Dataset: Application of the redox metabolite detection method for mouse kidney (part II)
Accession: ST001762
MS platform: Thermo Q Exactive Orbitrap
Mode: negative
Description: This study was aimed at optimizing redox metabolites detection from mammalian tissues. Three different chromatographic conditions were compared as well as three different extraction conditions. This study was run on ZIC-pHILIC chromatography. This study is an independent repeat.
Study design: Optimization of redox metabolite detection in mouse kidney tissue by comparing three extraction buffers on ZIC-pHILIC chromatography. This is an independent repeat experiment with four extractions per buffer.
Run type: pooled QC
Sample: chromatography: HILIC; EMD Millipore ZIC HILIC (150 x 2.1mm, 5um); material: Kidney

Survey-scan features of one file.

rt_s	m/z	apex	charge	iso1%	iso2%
371	112.988	4.2e5	-	-	-
371	379.052	3.7e5	-	-	-
371	154.999	2.9e5	-	-	-
371	228.993	1.8e5	-	-	-
371	175.025	1.4e5	-	-	-
371	194.991	1.3e5	-	-	-
371	163.025	1.2e5	-	-	-
371	348.029	1.2e5	-	-	-
371	127.004	1.1e5	-	-	-
371	102.020	1.1e5	-	-	-
371	154.058	1.0e5	-	-	-
371	174.013	9.5e4	-	-	-
371	361.041	8.4e4	-	-	-
371	145.123	6.8e4	-	-	-
371	338.073	5.8e4	-	-	-
371	100.961	5.1e4	-	-	-
371	153.992	4.9e4	-	-	-
373	135.971	5.7e5	-	-	-
373	166.054	5.5e5	-	-	-
373	73.029	3.3e5	-	-	-
373	83.014	1.5e5	-	-	-
373	114.936	1.4e5	-	-	-
373	137.941	1.3e5	-	-	-
373	169.014	1.3e5	-	-	-
373	432.085	1.0e5	-	-	-
373	159.030	9.4e4	-	-	-
373	186.017	9.1e4	-	-	-
373	169.087	7.8e4	-	-	-
373	127.076	5.6e4	-	-	-
374	226.996	4.9e5	-	-	-
374	383.047	4.1e5	-	-	-
374	146.046	1.8e5	-	-	-
374	317.019	1.3e5	-	-	-
374	479.044	1.3e5	-	-	-
374	504.039	1.2e5	-	-	-
374	340.104	8.2e4	-	-	-
374	225.064	7.6e4	-	-	-
374	117.056	6.3e4	-	-	-
374	380.056	6.0e4	-	-	-
374	188.093	4.9e4	-	-	-
